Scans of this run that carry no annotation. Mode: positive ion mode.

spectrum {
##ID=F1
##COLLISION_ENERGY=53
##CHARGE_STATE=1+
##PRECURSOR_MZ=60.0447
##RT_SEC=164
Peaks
56.2550 100
}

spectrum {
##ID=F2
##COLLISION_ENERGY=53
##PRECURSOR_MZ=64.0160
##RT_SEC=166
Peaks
51.9953 48
59.0948 56
59.3457 44
62.4118 48
64.0185 100
}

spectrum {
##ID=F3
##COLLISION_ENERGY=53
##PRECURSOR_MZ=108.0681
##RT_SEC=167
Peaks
57.9848 34
62.9998 100
87.1070 46
92.0025 45
}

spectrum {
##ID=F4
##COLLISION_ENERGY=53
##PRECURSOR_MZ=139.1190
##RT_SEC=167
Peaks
62.9512 21
63.9129 23
84.9015 26
91.9430 23
92.1102 100
98.0600 69
121.0397 61
135.1761 23
}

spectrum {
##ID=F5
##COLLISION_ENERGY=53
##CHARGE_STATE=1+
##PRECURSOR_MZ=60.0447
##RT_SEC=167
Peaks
58.9553 1
60.0448 10
60.0811 100
}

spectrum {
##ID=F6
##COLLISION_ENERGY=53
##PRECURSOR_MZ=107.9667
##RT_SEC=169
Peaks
62.9999 100
67.0544 35
}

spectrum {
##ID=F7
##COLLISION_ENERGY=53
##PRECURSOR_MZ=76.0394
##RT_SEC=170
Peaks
56.8556 30
58.0654 100
}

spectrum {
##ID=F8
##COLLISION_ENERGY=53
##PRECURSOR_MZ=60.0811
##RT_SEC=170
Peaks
60.0447 10
60.0811 100
}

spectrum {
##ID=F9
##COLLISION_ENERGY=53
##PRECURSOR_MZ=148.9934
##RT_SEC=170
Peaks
50.9944 78
92.0000 93
92.0048 100
124.8747 87
}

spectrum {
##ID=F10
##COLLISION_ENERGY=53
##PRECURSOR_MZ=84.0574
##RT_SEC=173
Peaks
56.0500 100
59.0648 27
}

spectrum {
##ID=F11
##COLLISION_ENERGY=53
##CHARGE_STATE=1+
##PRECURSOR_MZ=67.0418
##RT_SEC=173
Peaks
52.5002 100
60.4894 86
62.3882 92
}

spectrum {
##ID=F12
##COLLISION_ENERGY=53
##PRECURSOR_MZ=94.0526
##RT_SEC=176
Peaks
52.0185 100
87.0855 95
90.9313 91
}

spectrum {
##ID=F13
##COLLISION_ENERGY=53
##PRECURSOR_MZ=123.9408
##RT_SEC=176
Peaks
59.0681 77
77.0915 100
79.0546 33
92.0025 38
}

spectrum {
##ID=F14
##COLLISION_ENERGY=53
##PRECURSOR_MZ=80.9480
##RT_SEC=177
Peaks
53.9979 45
54.0343 100
}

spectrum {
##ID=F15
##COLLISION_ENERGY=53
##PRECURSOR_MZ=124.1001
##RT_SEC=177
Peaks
77.0913 100
95.0489 33
}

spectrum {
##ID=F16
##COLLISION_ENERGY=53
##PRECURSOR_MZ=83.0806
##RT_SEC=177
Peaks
73.6101 100
}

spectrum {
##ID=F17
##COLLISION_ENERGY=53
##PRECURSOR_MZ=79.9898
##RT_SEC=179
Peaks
53.0028 87
54.6615 86
70.0271 100
}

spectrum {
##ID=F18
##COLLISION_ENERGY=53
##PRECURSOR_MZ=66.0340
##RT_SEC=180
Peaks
51.0060 4
58.3409 5
66.0341 100
}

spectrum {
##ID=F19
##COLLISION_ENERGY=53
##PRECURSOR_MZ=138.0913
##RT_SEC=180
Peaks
121.0647 49
138.0912 100
}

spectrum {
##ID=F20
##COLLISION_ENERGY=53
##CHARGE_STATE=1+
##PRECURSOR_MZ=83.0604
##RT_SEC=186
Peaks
69.6322 25
83.0604 100
}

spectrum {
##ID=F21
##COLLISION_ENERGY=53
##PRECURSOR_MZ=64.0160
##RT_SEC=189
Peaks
50.4790 26
51.0769 24
52.4546 23
53.8444 28
56.0718 27
56.4076 36
57.6752 27
58.6595 31
59.7646 32
60.0896 28
62.0969 33
62.3467 26
62.3583 25
64.0184 100
}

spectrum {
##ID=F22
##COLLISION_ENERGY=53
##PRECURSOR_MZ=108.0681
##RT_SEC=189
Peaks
62.9998 100
72.0805 33
92.0036 45
}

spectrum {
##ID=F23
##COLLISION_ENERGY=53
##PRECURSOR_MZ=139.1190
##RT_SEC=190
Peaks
57.9300 22
92.1105 100
98.0605 71
121.0403 78
}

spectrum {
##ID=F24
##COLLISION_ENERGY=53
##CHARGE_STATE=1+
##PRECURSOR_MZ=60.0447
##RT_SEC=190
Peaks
60.0447 11
60.0811 100
}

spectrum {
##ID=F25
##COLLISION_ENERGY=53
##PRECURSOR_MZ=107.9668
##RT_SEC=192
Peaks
52.0430 44
63.0000 100
}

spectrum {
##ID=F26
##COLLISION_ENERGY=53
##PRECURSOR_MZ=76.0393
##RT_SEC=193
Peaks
54.5826 38
58.0655 100
}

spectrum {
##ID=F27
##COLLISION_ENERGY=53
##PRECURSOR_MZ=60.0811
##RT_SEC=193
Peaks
60.0447 9
60.0811 100
}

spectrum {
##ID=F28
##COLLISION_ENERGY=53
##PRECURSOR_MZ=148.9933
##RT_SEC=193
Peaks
58.9767 26
68.1306 27
68.6009 25
92.0037 100
100.4053 30
}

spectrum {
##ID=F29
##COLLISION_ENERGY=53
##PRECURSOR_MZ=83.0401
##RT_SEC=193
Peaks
56.2778 89
73.3697 100
}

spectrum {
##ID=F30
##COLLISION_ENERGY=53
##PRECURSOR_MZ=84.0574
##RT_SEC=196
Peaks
56.0499 100
}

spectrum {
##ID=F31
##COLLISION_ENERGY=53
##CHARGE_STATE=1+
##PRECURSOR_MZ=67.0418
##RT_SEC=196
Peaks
53.9284 100
}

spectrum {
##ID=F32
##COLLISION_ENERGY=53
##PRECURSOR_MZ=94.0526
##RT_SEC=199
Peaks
52.0186 71
67.0418 67
82.9242 76
94.0525 100
}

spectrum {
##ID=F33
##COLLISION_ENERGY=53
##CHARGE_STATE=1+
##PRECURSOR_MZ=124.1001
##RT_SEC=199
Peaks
59.0681 28
73.9416 30
77.0915 100
79.0545 27
}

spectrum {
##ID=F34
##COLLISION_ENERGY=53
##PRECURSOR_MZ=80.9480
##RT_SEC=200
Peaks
53.9979 55
54.0343 100
67.0295 2
}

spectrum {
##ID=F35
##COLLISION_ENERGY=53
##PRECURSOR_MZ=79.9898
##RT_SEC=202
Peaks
58.6106 100
69.7287 90
78.3920 91
}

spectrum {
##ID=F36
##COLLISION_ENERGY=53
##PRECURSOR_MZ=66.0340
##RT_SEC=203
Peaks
66.0341 100
}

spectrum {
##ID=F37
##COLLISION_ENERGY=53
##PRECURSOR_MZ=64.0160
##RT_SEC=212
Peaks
55.1831 48
55.8985 54
64.0184 100
}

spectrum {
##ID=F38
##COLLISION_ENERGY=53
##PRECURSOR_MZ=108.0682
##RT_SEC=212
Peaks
50.0383 28
60.8970 31
62.9998 100
67.0413 33
103.9515 35
}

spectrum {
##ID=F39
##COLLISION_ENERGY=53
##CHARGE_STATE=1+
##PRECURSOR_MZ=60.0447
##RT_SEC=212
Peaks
60.0447 10
60.0811 100
}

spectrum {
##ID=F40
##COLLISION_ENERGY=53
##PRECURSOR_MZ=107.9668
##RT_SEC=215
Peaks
62.9999 100
68.1004 32
}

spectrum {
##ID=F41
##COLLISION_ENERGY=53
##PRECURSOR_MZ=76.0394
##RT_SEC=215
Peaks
50.0137 31
50.8858 31
54.1281 30
55.7766 31
57.0011 31
58.0655 100
58.2629 36
59.9290 31
61.9089 32
64.1488 39
68.8992 34
70.2610 31
71.5592 32
73.8796 33
}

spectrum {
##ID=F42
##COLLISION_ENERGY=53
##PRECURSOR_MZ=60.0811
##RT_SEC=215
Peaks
60.0194 1
60.0447 10
60.0811 100
}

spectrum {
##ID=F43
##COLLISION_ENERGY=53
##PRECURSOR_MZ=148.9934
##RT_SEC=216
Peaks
50.4982 86
53.6466 99
53.7480 85
55.0197 77
91.1508 87
109.4687 91
135.7666 100
}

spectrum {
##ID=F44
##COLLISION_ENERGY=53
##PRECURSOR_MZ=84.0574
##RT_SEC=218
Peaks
53.0026 31
56.0499 100
60.0563 32
}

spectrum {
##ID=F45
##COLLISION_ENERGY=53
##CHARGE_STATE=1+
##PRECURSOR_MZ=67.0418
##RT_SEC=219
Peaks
55.5486 95
61.7316 100
}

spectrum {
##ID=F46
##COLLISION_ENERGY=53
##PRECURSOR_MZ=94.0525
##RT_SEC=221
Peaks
52.0186 100
59.0450 59
64.8943 54
92.0032 79
94.0533 73
}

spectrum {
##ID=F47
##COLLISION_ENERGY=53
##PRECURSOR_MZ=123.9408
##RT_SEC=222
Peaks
59.0679 55
61.0647 40
61.9433 29
77.0913 100
83.0607 39
83.9073 32
87.0378 35
92.0019 55
}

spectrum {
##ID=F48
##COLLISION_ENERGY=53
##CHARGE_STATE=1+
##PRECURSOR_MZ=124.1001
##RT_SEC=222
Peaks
59.0680 42
76.0074 27
77.0917 100
79.0543 31
107.8530 25
}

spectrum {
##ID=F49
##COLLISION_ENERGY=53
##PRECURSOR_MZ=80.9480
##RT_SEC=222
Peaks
53.9979 49
54.0342 100
67.0293 3
}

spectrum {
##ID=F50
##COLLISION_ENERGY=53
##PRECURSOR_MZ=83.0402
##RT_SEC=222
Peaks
55.8913 70
57.3083 86
57.3258 82
60.9745 86
79.4460 100
}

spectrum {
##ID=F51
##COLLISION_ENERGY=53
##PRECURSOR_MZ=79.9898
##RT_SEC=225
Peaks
65.6262 100
}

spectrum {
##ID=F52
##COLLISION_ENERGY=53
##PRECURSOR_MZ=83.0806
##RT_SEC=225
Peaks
56.5116 81
59.5607 95
64.2881 100
67.5684 96
}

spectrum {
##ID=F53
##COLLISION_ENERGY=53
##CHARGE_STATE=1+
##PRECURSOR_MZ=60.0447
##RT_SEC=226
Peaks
52.1781 95
52.8248 100
}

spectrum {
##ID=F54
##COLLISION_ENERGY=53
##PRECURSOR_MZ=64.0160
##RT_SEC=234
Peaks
55.3937 64
61.8716 64
64.0183 100
}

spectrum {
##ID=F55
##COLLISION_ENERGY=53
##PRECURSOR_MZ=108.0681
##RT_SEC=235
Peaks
62.9998 100
63.0297 71
72.0810 92
86.9335 64
93.0575 80
100.0680 67
}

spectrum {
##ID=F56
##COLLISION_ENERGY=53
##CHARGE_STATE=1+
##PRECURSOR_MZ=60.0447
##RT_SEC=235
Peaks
60.0447 9
60.0811 100
}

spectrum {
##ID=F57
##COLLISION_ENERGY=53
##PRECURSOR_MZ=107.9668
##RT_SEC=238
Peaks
62.9998 100
66.0339 52
72.0808 74
92.0033 49
}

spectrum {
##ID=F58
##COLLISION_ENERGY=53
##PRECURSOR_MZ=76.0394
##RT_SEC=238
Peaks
58.0655 100
58.8933 46
68.7874 44
}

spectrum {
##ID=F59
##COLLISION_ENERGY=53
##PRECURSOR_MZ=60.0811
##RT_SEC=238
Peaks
60.0447 10
60.0811 100
}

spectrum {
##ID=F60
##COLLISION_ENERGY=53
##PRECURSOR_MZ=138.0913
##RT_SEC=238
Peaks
121.0654 33
127.9692 34
138.0923 100
}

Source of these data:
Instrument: Thermo Q Exactive Orbitrap
Study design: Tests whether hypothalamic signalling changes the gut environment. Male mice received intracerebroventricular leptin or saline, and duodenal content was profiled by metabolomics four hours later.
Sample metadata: run type: blank
Study: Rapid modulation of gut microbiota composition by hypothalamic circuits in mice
